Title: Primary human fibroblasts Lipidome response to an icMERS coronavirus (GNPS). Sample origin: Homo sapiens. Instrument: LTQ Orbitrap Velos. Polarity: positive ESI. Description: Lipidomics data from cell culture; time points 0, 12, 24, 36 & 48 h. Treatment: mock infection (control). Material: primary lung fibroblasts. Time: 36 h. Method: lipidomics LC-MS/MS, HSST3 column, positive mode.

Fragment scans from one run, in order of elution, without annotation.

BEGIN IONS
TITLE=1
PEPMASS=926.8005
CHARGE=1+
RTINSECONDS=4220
577.651 10
578.646 24
579.636 23
626.629 18
627.633 19
652.661 13
653.668 16
908.233 7
909.120 27
909.929 100
END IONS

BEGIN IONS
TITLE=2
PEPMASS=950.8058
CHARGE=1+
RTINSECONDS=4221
580.825 19
581.802 9
603.712 46
604.687 21
605.681 15
627.695 6
651.688 54
915.971 7
933.353 16
933.973 100
END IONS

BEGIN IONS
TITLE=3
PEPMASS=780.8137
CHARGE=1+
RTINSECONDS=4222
389.417 12
392.448 28
639.753 18
692.813 15
715.913 21
721.610 34
745.774 53
762.243 22
762.934 100
763.888 32
END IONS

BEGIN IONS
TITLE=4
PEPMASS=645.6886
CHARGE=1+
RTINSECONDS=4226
165.175 9
379.454 13
393.466 13
519.667 14
533.712 14
547.701 15
561.722 17
575.765 14
589.768 16
627.807 100
END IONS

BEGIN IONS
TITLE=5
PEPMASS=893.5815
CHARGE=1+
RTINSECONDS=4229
339.988 9
501.574 64
502.307 3
519.576 100
580.812 7
833.771 2
837.886 3
875.091 10
875.946 16
876.660 11
END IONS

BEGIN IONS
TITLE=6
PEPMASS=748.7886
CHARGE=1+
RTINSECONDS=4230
95.085 2
109.101 2
123.117 3
124.999 2
184.073 100
674.752 5
END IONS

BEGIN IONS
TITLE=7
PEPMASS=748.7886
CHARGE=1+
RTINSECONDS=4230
184.021 7
364.387 6
607.723 2
674.945 7
695.859 10
712.957 4
713.876 100
730.089 3
730.928 21
731.864 29
END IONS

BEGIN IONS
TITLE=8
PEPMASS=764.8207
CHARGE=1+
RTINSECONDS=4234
579.695 5
623.621 19
689.850 6
701.941 5
704.975 4
711.870 8
729.921 38
746.091 4
746.950 100
747.917 71
END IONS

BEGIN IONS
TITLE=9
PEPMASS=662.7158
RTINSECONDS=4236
284.326 59
312.338 5
338.409 3
340.365 100
341.040 4
356.433 33
627.833 3
643.850 4
644.777 26
645.770 38
END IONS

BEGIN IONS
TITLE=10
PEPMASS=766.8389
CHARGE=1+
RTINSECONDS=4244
625.585 12
708.812 2
711.778 4
731.023 8
731.909 15
748.898 100
749.707 14
END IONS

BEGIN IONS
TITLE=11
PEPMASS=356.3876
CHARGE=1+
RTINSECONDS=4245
338.398 100
339.306 8
END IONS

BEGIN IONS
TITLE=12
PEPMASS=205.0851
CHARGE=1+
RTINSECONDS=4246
109.140 43
134.106 8
135.096 25
148.997 100
150.091 7
163.197 11
163.956 22
176.171 13
177.160 11
187.141 43
END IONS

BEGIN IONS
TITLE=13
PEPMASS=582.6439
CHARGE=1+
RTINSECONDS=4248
563.906 34
564.798 2
582.642 100
END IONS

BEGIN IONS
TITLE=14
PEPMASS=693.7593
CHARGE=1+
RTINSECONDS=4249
300.334 7
356.425 7
357.417 3
371.448 3
633.712 3
635.638 3
647.807 7
675.233 13
676.081 33
676.856 100
END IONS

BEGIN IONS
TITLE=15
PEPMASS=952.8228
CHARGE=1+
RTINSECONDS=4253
603.669 18
605.692 22
606.682 51
607.656 34
651.644 7
653.662 32
679.760 6
917.942 6
935.060 16
935.943 100
END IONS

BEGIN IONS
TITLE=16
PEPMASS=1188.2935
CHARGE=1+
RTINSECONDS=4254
387.945 7
400.051 6
502.808 6
580.637 89
582.663 6
582.813 6
594.652 7
608.668 100
1159.734 7
1159.879 9
END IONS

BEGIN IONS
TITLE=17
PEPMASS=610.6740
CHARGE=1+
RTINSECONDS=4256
591.990 100
592.983 3
END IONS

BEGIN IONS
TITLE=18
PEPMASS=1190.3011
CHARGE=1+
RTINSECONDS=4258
296.330 4
297.334 2
352.392 3
353.395 2
580.637 50
581.640 95
582.643 46
608.668 48
609.671 100
610.675 52
END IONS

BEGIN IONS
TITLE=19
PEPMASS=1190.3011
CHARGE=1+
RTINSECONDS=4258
580.850 49
581.795 89
582.740 44
608.864 49
609.806 100
610.748 54
611.509 3
END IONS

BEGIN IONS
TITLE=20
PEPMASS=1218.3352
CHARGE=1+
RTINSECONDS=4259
608.668 52
609.671 100
610.675 49
END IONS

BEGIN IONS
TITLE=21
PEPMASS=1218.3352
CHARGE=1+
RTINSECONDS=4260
608.958 60
609.808 100
610.709 51
611.479 2
END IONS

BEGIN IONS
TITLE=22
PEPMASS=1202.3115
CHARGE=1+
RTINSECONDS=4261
282.315 7
296.330 13
338.377 4
352.393 16
576.643 7
590.657 7
594.653 100
608.668 99
END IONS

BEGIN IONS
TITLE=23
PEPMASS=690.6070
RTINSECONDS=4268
369.400 36
370.399 100
371.380 51
549.645 10
630.792 9
654.851 13
655.783 8
671.854 14
672.837 84
673.792 86
END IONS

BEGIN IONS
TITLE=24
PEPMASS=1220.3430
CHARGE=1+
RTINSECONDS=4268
608.668 16
609.672 66
610.675 100
611.678 65
612.682 17
END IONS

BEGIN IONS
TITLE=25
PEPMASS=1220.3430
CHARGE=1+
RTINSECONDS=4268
608.842 17
609.840 67
610.819 100
611.774 66
612.748 17
END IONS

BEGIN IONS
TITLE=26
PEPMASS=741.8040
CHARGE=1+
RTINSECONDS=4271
132.138 16
133.141 5
139.039 3
608.670 4
609.672 35
610.675 100
713.681 4
END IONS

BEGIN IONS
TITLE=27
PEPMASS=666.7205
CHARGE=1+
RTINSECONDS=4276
356.435 23
357.395 30
358.422 13
606.785 14
609.575 13
610.559 35
631.623 17
647.998 37
648.788 100
649.700 43
END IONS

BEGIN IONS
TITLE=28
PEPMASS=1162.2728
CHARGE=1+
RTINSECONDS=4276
296.331 7
297.334 4
552.606 52
553.609 94
554.612 40
581.641 8
582.644 4
608.668 46
609.671 100
610.675 56
END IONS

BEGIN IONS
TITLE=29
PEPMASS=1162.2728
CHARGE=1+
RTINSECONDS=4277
552.746 43
553.741 81
554.720 36
580.773 4
581.747 7
582.763 4
608.836 49
609.816 100
610.773 55
611.406 3
END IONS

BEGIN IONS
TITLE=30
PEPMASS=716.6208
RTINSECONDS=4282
369.383 52
370.382 100
371.373 57
448.500 7
575.642 20
658.704 7
686.867 7
697.843 45
698.769 62
699.695 60
END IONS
